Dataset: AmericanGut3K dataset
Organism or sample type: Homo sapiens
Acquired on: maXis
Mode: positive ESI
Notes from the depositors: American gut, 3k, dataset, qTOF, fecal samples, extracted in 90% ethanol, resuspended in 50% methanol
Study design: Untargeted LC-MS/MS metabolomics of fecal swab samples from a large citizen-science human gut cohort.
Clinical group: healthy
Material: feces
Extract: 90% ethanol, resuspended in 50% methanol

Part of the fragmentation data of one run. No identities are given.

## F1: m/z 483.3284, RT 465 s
# peak_mz|I(rel)
151.0956|6
177.0908|6
187.1088|6
228.9230|5
397.2250|5
418.2913|5
465.3525|5
481.3491|88
481.5627|6
483.3283|100

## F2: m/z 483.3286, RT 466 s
# peak_mz|I(rel)
163.1254|5
291.2389|3
339.2607|3
404.2254|3
423.3076|4
479.3056|3
480.5475|4
481.3015|6
481.3486|80
483.3289|100

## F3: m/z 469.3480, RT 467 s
# peak_mz|I(rel)
141.1631|10
188.0692|20
332.7931|12
347.2116|11
369.2283|12
406.2970|17
466.3201|19
466.5394|18
467.5419|19
469.3510|100

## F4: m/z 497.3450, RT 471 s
# peak_mz|I(rel)
89.0591|36
133.0846|18
177.1112|7
221.1395|6
311.2932|100
312.2990|19
313.3059|5
494.5707|6
495.5763|8
497.3486|78

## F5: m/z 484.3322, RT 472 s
# peak_mz|I(rel)
89.0592|13
115.1091|7
171.1404|9
177.1160|11
227.2013|10
267.2716|7
311.2930|100
312.2918|19
481.3579|8
482.3454|11

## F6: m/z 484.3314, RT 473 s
# peak_mz|I(rel)
87.0440|5
109.1053|4
133.0895|7
137.1296|5
210.1213|6
267.2701|8
311.2943|100
312.2974|23
313.3004|10
351.1940|5

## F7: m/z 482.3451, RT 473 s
# peak_mz|I(rel)
89.0587|6
103.0398|4
111.1135|4
133.0878|9
177.1138|5
188.1042|4
227.1961|3
267.2694|4
311.2933|100
312.2980|20

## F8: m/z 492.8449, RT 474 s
# peak_mz|I(rel)
89.0615|19
133.0867|18
155.0991|2
177.1124|9
199.1245|3
221.1388|3
311.2944|100
312.2976|18
313.2991|3

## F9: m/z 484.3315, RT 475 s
# peak_mz|I(rel)
89.0593|5
133.0862|4
166.0905|4
188.1018|4
267.2687|6
311.2507|4
311.2936|100
312.2978|30
313.3007|4
421.2420|3

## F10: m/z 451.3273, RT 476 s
# peak_mz|I(rel)
89.0592|30
95.0872|7
102.0663|4
133.0852|46
175.0957|4
177.1120|29
221.1398|6
267.2729|4
311.2956|100
312.2972|39

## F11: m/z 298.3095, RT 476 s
# peak_mz|I(rel)
142.1280|7
220.9878|4
237.2217|5
256.2610|39
257.2431|4
263.2370|3
282.3079|4
298.3073|100

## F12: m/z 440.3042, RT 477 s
# peak_mz|I(rel)
123.1165|13
133.0856|23
247.2002|13
267.2638|20
309.7116|21
311.2972|100
312.3082|28
340.3252|13
379.9111|15
438.4944|14

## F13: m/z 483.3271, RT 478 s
# peak_mz|I(rel)
87.0426|6
99.0460|8
175.1260|9
240.1100|6
284.2507|6
309.1646|6
311.2965|14
480.5472|11
481.2522|8
483.3320|100

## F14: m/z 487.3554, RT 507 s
# peak_mz|I(rel)
121.1039|5
129.0522|6
133.0854|8
208.1326|6
311.2942|100
315.2904|5
337.3120|6
339.3312|8
485.3159|7
485.4237|11

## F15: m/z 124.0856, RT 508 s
# peak_mz|I(rel)
83.0600|5
124.0863|100

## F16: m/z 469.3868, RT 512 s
# peak_mz|I(rel)
86.0986|3
126.0226|6
177.0582|3
218.2007|3
262.1418|3
341.2820|3
466.5345|26
467.3286|16
467.5312|8
469.3892|100

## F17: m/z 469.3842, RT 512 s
# peak_mz|I(rel)
126.0220|7
177.1010|5
186.0948|4
386.3454|6
423.3281|5
466.3023|6
466.5356|28
467.3363|15
467.5404|8
469.3868|100

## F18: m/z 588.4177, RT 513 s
# peak_mz|I(rel)
115.1096|10
117.0883|13
175.1272|12
227.1986|77
228.1995|21
311.2930|9
558.0192|10
585.4343|100
586.0436|17
586.4294|34

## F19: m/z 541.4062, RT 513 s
# peak_mz|I(rel)
199.1377|3
229.1204|6
256.2639|5
283.2852|7
312.2920|4
339.3168|4
538.5275|5
539.3827|7
539.4095|9
541.4075|100

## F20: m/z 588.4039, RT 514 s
# peak_mz|I(rel)
89.0608|11
115.1121|7
117.0920|15
173.1502|8
175.1329|10
177.1120|7
227.2013|100
228.2057|31
558.0087|11
586.0449|12

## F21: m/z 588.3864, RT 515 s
# peak_mz|I(rel)
117.0929|36
173.1517|26
175.1403|12
199.1683|23
227.2013|60
228.2051|17
233.1706|11
455.9807|10
586.0640|13
588.3845|100

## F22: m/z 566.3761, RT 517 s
# peak_mz|I(rel)
117.0908|12
175.1357|15
227.1996|100
255.2301|13
282.2709|16
299.3086|14
301.2140|14
309.3267|15
310.3063|13
566.3746|97

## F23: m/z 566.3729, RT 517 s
# peak_mz|I(rel)
117.0900|13
175.1326|8
204.1548|7
227.1989|42
228.2044|11
282.2790|18
299.3040|8
310.3076|11
564.3826|6
566.3772|100

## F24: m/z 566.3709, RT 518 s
# peak_mz|I(rel)
87.0433|6
171.1072|6
227.2016|29
282.2828|12
283.2796|9
310.3137|16
311.3059|16
327.3371|12
564.3790|9
566.3730|100

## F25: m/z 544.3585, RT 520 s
# peak_mz|I(rel)
81.0279|9
87.0415|8
105.0535|8
117.0921|9
227.1982|30
291.2122|9
371.2388|12
408.7591|9
541.3911|10
544.3585|100

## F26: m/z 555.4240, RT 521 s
# peak_mz|I(rel)
89.0515|3
117.0745|3
230.0890|3
282.2812|3
283.2633|3
284.8981|3
498.4656|3
552.6391|4
553.8479|3
555.4261|100

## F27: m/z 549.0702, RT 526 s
# peak_mz|I(rel)
99.0810|25
117.0907|100
146.1137|10
157.1238|10
175.1315|56
199.1729|21
227.1998|29
233.1773|34
255.2375|16
291.2161|18

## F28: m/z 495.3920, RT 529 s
# peak_mz|I(rel)
98.9651|13
98.9843|100
171.1391|8
187.0377|8
267.1710|12
435.3515|12
436.3745|9
457.3519|15
476.4157|9
493.5411|10

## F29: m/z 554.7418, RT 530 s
# peak_mz|I(rel)
81.0306|26
99.0803|16
117.0922|100
175.1307|53
186.1240|35
215.1455|42
227.2017|34
233.1725|27
298.1445|16
418.7974|12

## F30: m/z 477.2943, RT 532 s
# peak_mz|I(rel)
98.9839|100
116.9948|9
267.1712|14
285.1852|3
309.1026|3
365.1708|4
421.2272|2
435.3549|10
436.3607|6
437.3588|2

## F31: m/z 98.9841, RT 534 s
# peak_mz|I(rel)
98.0724|11
98.9845|100
99.0647|8

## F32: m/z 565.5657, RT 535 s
# peak_mz|I(rel)
117.0930|19
262.2517|19
282.2779|79
283.2766|20
300.3047|23
310.3115|78
311.3137|22
327.3304|21
563.3801|25
565.5703|100

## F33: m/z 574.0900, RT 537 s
# peak_mz|I(rel)
115.0743|14
117.0922|100
146.1118|12
175.1305|32
186.1211|21
227.1995|12
233.1741|27
273.1862|15
570.6978|12
571.4257|18

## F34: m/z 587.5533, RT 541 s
# peak_mz|I(rel)
87.0432|11
117.0889|7
175.1305|9
227.1958|9
244.1309|8
311.2945|9
333.1889|9
555.3966|10
558.0118|15
587.5482|100

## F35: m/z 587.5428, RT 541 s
# peak_mz|I(rel)
117.0887|43
175.1236|47
227.2028|100
255.2409|86
305.8726|31
413.9797|46
518.4980|41
558.0128|65
585.4682|43
585.4930|42

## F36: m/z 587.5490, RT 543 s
# peak_mz|I(rel)
117.0920|8
327.1631|5
344.2919|5
475.9919|4
476.2049|4
531.2521|9
558.0132|13
585.3890|5
585.4769|6
587.5521|100

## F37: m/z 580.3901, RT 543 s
# peak_mz|I(rel)
99.0796|18
117.0924|56
244.1672|13
255.2283|54
280.2612|29
281.3037|16
283.2612|14
310.3113|31
447.3044|15
580.3865|100

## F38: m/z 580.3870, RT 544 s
# peak_mz|I(rel)
117.0903|21
157.1025|16
175.1298|28
227.1961|19
255.2386|16
282.2682|17
283.2893|22
311.3160|13
578.4209|14
580.3873|100

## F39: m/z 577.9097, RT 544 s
# peak_mz|I(rel)
81.0299|35
99.0803|38
117.0898|100
175.1324|77
186.1220|34
215.1492|32
233.1744|55
273.1866|20
371.2404|24
575.4072|29

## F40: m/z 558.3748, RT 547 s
# peak_mz|I(rel)
87.0440|38
98.9814|13
124.0882|57
149.0947|13
189.1293|14
322.3570|13
419.2487|16
556.3613|14
556.4174|18
558.3755|100

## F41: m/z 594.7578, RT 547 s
# peak_mz|I(rel)
81.0311|22
87.0451|34
117.0910|100
157.1079|20
175.1315|60
186.1259|34
215.1451|38
233.1751|31
259.8489|23
310.3134|54

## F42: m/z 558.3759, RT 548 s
# peak_mz|I(rel)
117.0913|89
124.0889|100
135.0470|59
213.0952|42
243.0706|42
454.4970|53
515.3251|45
516.3216|89
537.5035|44
555.5272|55

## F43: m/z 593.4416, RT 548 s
# peak_mz|I(rel)
117.0897|100
175.1297|29
186.1201|27
215.1473|33
233.1732|23
244.1681|35
273.1888|21
291.2139|20
310.3204|20
429.2797|21

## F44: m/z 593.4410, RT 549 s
# peak_mz|I(rel)
81.0311|33
87.0446|38
117.0904|100
137.1046|23
146.1095|26
175.1339|74
186.1219|46
215.1456|54
291.2149|23
310.3113|46

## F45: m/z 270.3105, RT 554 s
# peak_mz|I(rel)
86.1072|52
181.0950|52
190.9954|48
207.8949|100
215.1762|52
252.0840|89

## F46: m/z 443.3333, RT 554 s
# peak_mz|I(rel)
117.0936|34
135.1158|15
139.0767|26
167.0703|17
193.2351|15
195.2058|18
400.2425|23
409.3079|17
435.2784|17
443.3333|100

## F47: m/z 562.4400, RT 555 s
# peak_mz|I(rel)
281.2962|10
282.2770|78
283.2812|14
299.3044|16
310.3098|100
327.3351|29
515.3144|8
559.3853|25
560.3751|11
562.4338|13

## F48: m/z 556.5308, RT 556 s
# peak_mz|I(rel)
87.0448|38
252.2670|45
270.2782|29
520.5081|19
536.5047|19
538.5184|70
539.5336|21
553.3559|20
554.5128|20
556.5332|100

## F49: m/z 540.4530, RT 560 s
# peak_mz|I(rel)
237.2206|27
282.2764|100
283.2837|41
298.2382|54
312.2525|65
316.2517|31
330.2599|44
331.2717|31
537.5363|71
540.4576|30

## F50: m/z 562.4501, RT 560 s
# peak_mz|I(rel)
117.0911|18
281.2976|13
282.2782|100
299.3036|13
309.3185|13
310.3104|72
311.3134|20
327.3347|16
559.3818|36
560.3879|17

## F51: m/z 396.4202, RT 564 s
# peak_mz|I(rel)
84.0270|7
163.1475|6
170.8529|7
172.1670|15
183.1076|8
227.1996|7
228.2302|9
355.3043|7
394.2155|6
396.4224|100

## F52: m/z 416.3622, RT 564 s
# peak_mz|I(rel)
93.0716|5
150.0634|8
151.0759|60
152.0817|14
164.0859|7
164.1211|6
177.0914|12
191.1050|16
205.1258|15
416.3629|100

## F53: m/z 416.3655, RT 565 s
# peak_mz|I(rel)
83.0901|3
119.0870|4
123.0790|8
150.0671|4
151.0748|48
152.0799|8
177.0936|5
191.1067|12
205.1182|8
416.3638|100

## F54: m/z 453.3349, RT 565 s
# peak_mz|I(rel)
85.1006|8
149.0956|8
169.0997|9
187.0371|23
188.0383|14
266.2863|9
390.2743|9
411.2779|8
451.2310|11
453.3304|100

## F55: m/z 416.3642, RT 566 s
# peak_mz|I(rel)
123.0812|2
150.0686|9
151.0755|67
152.0794|15
177.0914|6
191.1076|10
192.1093|3
205.1259|4
206.1263|2
416.3645|100

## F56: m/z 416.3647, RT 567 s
# peak_mz|I(rel)
117.0991|4
122.0682|4
150.0657|13
151.0740|66
161.0599|4
177.0908|12
191.1083|15
397.3451|4
414.2866|3
416.3635|100

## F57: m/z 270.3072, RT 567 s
# peak_mz|I(rel)
98.0967|100
99.1085|65
116.1065|79
174.0920|50
177.1638|47
193.0834|50
222.2206|74
226.2610|74

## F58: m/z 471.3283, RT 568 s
# peak_mz|I(rel)
109.1014|20
111.0421|11
187.2230|9
248.0809|8
272.1981|10
283.1779|10
423.3340|14
469.3136|23
469.3497|9
471.3265|100

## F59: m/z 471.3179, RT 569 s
# peak_mz|I(rel)
80.9440|56
98.9808|59
147.1181|67
178.1114|64
305.0910|77
319.1367|72
447.3917|59
466.8769|77
468.5457|100
469.3063|92

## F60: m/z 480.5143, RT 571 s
# peak_mz|I(rel)
92.0439|5
98.9832|20
133.0872|8
176.1412|4
212.2400|3
267.1671|3
285.2966|4
311.1351|6
464.4049|4
480.5171|100

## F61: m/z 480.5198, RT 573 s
# peak_mz|I(rel)
87.0442|7
98.9847|17
228.2017|4
256.2592|3
261.1709|4
282.3121|3
311.1378|6
423.2114|4
434.9420|3
480.5152|100

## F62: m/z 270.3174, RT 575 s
# peak_mz|I(rel)
97.0999|6
121.0988|7
213.0495|4
270.3179|100

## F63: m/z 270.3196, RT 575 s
# peak_mz|I(rel)
95.0860|6
99.1172|12
171.0811|10
209.2270|6
228.2312|9
270.3164|100

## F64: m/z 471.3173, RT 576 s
# peak_mz|I(rel)
79.0549|88
98.9860|71
116.0498|69
120.1028|76
177.1146|81
239.1537|67
386.9926|67
435.3491|67
469.1851|67
469.3640|100

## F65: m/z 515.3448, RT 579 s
# peak_mz|I(rel)
84.0449|65
98.9826|75
256.2642|91
334.1481|48
404.1038|48
469.3208|35
512.3791|55
512.4832|57
513.2936|61
513.3358|100

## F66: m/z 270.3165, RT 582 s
# peak_mz|I(rel)
85.1000|100
86.0595|35
173.0946|41
225.1135|35
249.2416|43
251.0685|29

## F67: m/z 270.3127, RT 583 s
# peak_mz|I(rel)
85.0988|6
111.0810|4
186.2181|5
224.9613|6
270.3154|100

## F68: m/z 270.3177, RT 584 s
# peak_mz|I(rel)
113.0968|4
124.0914|4
270.3178|100

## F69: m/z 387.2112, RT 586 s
# peak_mz|I(rel)
80.9453|11
161.1353|16
295.1775|19
296.2091|16
318.9960|11
341.1934|100
371.2054|15
385.2532|84

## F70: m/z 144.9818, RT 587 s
# peak_mz|I(rel)
121.9662|100
131.9613|13
144.9828|35

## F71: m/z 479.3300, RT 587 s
# peak_mz|I(rel)
98.9838|100
116.9976|8
173.1084|8
226.2282|9
267.1275|11
267.1678|21
311.1398|8
419.2323|8
421.1908|8
435.3521|26

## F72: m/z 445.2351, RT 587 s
# peak_mz|I(rel)
85.1008|8
107.9673|9
120.0900|9
139.0740|8
305.2469|7
399.2494|15
440.8585|9
443.2953|33
443.3270|60
445.2394|100

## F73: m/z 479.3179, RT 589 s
# peak_mz|I(rel)
87.0429|9
98.9834|100
100.9874|8
116.9976|13
118.9931|6
267.1761|18
285.1804|9
311.1279|8
435.3682|11
436.3794|7

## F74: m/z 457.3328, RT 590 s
# peak_mz|I(rel)
206.1214|60
208.8829|34
212.1387|38
262.8349|29
369.2119|34
399.1892|26
411.2892|29
412.2853|48
440.3240|30
455.3378|100

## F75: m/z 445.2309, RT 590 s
# peak_mz|I(rel)
123.0464|11
177.1092|16
180.0727|14
193.0778|14
305.8506|20
307.2904|14
380.7879|13
399.2394|20
443.2962|49
443.3415|100

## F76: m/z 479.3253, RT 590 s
# peak_mz|I(rel)
87.0442|11
93.0717|6
98.9845|100
124.9350|8
412.9873|5
435.3701|10
436.3580|5
462.4590|5
476.2953|6
479.3242|90

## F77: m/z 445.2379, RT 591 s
# peak_mz|I(rel)
89.0595|14
111.0793|8
125.0893|8
341.1920|10
386.0231|8
399.2366|28
443.1792|7
443.2984|35
443.3319|48
445.2418|100

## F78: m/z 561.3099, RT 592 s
# peak_mz|I(rel)
227.1359|12
254.2364|11
267.1699|10
282.2798|16
310.3096|30
515.3161|14
516.3301|14
536.8661|11
559.3772|100
559.5105|23

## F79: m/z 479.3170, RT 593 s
# peak_mz|I(rel)
98.9839|71
124.9368|7
175.0120|9
267.1711|21
283.2837|6
322.8414|6
435.3613|15
436.3623|8
440.0092|6
479.3234|100

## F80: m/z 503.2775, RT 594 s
# peak_mz|I(rel)
116.9932|6
190.9000|6
249.1799|6
265.2157|9
311.2936|7
457.2452|8
458.2770|9
501.3009|9
501.3479|8
503.2799|100

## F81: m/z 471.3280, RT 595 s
# peak_mz|I(rel)
96.9267|7
121.1021|7
281.2515|6
326.9817|6
336.8039|6
408.2479|10
460.3495|8
468.4275|13
469.3154|6
471.3301|100

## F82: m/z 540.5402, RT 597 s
# peak_mz|I(rel)
256.2640|26
271.2779|23
280.3047|30
282.2803|100
283.2803|26
298.3057|21
299.3108|31
522.5229|44
523.5309|29
540.5349|65

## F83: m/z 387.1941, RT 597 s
# peak_mz|I(rel)
341.1888|13
346.9883|3
384.2762|3
385.2589|13
387.1999|100

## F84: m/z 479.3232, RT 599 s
# peak_mz|I(rel)
91.0995|11
98.9846|57
124.9376|8
186.1014|6
311.1555|6
435.3686|6
436.3615|6
449.3498|6
465.3490|7
479.3241|100

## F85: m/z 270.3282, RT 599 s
# peak_mz|I(rel)
83.0837|87
145.0475|100
158.0846|100
196.1600|83

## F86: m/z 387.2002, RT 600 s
# peak_mz|I(rel)
84.0441|4
119.0052|4
136.1351|4
216.9261|4
339.3493|4
341.1857|10
342.1874|10
385.2526|17
385.2892|12
387.2000|100

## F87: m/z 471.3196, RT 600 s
# peak_mz|I(rel)
117.0861|85
230.1349|88
277.2314|68
292.3112|97
313.8123|68
425.3231|100
451.3644|71
468.3328|77
468.3864|94
469.1920|85

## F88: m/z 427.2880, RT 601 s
# peak_mz|I(rel)
90.9784|53
149.0983|78
176.9887|53
205.1273|83
328.2364|62
331.2733|67
352.2971|65
415.1180|62
424.3211|62
424.4547|100

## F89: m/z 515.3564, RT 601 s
# peak_mz|I(rel)
84.0436|9
98.9844|13
129.0302|6
283.2715|8
284.2702|6
432.9984|7
469.3062|8
512.5079|6
513.3344|7
515.3517|100

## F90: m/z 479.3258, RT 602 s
# peak_mz|I(rel)
98.9851|18
107.0698|5
124.9334|5
133.9530|5
141.0676|5
165.0894|4
311.1591|6
419.1865|4
435.3669|13
479.3208|100

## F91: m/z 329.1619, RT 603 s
# peak_mz|I(rel)
144.0067|68
162.9055|72
165.1595|92
226.9593|76
245.8849|96
255.1185|72
263.0418|64
263.8901|100
326.2238|76
327.2086|80

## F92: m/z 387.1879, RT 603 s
# peak_mz|I(rel)
191.1757|16
201.0648|30
237.1441|19
250.7451|35
341.1914|37
344.2281|17
371.2206|32
385.1870|17
385.2523|100
385.2969|32

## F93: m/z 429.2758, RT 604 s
# peak_mz|I(rel)
101.0667|8
163.0752|5
188.9109|5
191.1086|7
265.9725|5
344.7630|8
384.8726|5
388.3553|5
412.3790|7
427.3057|100

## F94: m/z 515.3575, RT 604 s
# peak_mz|I(rel)
84.0419|6
172.0078|8
176.9660|8
180.8716|9
212.2105|8
231.0566|9
242.2851|10
293.6976|7
495.4708|6
515.3527|100

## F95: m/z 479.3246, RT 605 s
# peak_mz|I(rel)
87.0446|7
98.9843|48
161.1308|6
227.1582|7
239.1500|8
241.2150|7
267.1701|10
311.1358|10
404.7054|8
479.3225|100

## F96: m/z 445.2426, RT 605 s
# peak_mz|I(rel)
81.0731|4
271.1479|4
279.0008|5
342.1616|5
383.2973|4
399.2287|9
442.3182|5
443.2988|26
443.3337|37
445.2404|100

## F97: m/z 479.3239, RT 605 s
# peak_mz|I(rel)
98.9841|32
124.9373|16
126.0962|6
153.9903|5
311.0869|6
312.1375|4
386.7965|5
434.9727|8
435.3572|6
479.3227|100

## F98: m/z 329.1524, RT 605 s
# peak_mz|I(rel)
85.0994|8
135.8480|5
163.0320|10
234.9007|6
264.8997|8
277.9672|7
283.1496|15
312.3308|6
327.1695|10
329.1555|100

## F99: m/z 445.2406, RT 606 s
# peak_mz|I(rel)
109.0942|5
139.0718|7
399.2349|22
400.1898|5
400.2342|7
429.3842|4
443.2224|5
443.3226|22
443.4378|4
445.2429|100

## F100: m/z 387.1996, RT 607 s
# peak_mz|I(rel)
85.1008|3
211.2038|4
234.9966|2
237.1032|3
300.2136|3
303.1676|3
341.1973|10
367.2384|3
385.2511|28
387.1976|100

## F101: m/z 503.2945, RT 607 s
# peak_mz|I(rel)
98.9876|41
206.8756|31
346.8292|31
363.2801|63
400.2177|41
457.2841|100
458.2820|36
486.3619|29
501.3265|69
501.3741|53

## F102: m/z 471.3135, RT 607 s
# peak_mz|I(rel)
125.1321|66
200.8535|71
284.1840|77
339.0114|60
368.3408|89
403.2308|100
443.3283|63
468.4653|91
468.5467|66
469.3597|60

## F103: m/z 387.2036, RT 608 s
# peak_mz|I(rel)
85.0685|4
89.0592|6
175.0989|6
243.1337|5
368.2819|4
368.3479|3
384.9883|5
385.2558|38
385.2922|20
387.1995|100

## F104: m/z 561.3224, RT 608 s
# peak_mz|I(rel)
124.0896|8
282.2791|18
310.3152|11
457.2746|10
499.4117|6
512.4533|6
515.3102|14
559.3799|92
559.5148|29
561.3224|100

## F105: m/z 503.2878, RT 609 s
# peak_mz|I(rel)
98.9832|4
311.2948|3
457.2746|7
463.0070|4
464.9252|4
500.3173|3
500.8552|4
501.3144|3
501.3765|8
503.2857|100

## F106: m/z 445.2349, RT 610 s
# peak_mz|I(rel)
141.0501|4
161.1364|4
295.1573|5
301.2157|4
341.1619|4
399.2354|23
400.2371|7
443.2993|21
443.3313|32
445.2411|100

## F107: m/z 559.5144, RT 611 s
# peak_mz|I(rel)
82.0033|40
87.0459|100
169.0852|33
182.0019|29
259.1577|35
515.2498|29
515.3170|74
518.1981|28
556.3765|46
557.3692|28

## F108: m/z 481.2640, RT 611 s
# peak_mz|I(rel)
89.0563|11
107.9662|8
124.9364|11
195.7706|8
213.1169|8
311.1353|11
312.3013|11
408.3268|8
433.3870|9
479.3228|100

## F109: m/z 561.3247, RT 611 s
# peak_mz|I(rel)
203.1901|5
310.3103|15
445.2503|5
516.3101|8
526.1231|7
540.8050|6
559.3830|92
559.4749|6
559.5121|17
561.3229|100

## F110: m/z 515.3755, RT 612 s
# peak_mz|I(rel)
98.9841|73
228.2366|100
283.2548|86
354.8238|89
369.2180|76
469.3088|86
486.9042|78
496.3872|78
499.3694|97
502.7775|76

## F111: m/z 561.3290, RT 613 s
# peak_mz|I(rel)
124.0925|6
265.0274|4
282.2852|5
283.2614|4
310.3073|4
457.2722|9
559.3794|100
559.4542|5
559.5266|13
561.3256|82

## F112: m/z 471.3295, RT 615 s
# peak_mz|I(rel)
115.9670|5
177.1107|5
199.1192|5
209.1320|5
418.3080|5
467.5473|6
468.4423|6
468.5305|6
469.3841|6
471.3295|100

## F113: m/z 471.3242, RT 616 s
# peak_mz|I(rel)
117.0899|11
158.0219|7
191.1808|6
195.1194|7
375.1611|7
386.9740|6
410.2278|8
463.2046|6
468.2521|9
471.3277|100

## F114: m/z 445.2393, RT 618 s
# peak_mz|I(rel)
148.0879|6
244.8417|8
337.9784|5
353.2198|6
399.2379|14
425.3018|6
443.2643|14
443.2980|17
443.3395|25
445.2382|100

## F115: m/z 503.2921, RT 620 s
# peak_mz|I(rel)
121.1012|50
176.0689|41
210.9142|48
218.1001|39
336.9818|45
371.1575|43
445.3466|45
457.2751|100
458.2706|57
501.3626|66

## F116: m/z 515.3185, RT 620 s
# peak_mz|I(rel)
117.0936|54
117.9358|87
128.0703|44
128.1063|56
133.0861|100
284.2602|77
369.2197|54
489.7885|77
499.7101|82
512.4888|64

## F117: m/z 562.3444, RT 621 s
# peak_mz|I(rel)
219.7911|9
310.3057|20
347.2979|10
401.1240|11
515.3138|20
559.3777|100
559.5162|56
560.3846|61
560.4666|10
560.5128|23

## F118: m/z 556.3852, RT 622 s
# peak_mz|I(rel)
87.0427|57
270.2802|36
280.2941|59
513.3820|47
516.5048|30
536.5429|71
553.3368|43
554.4407|100
554.5457|37
554.8701|33
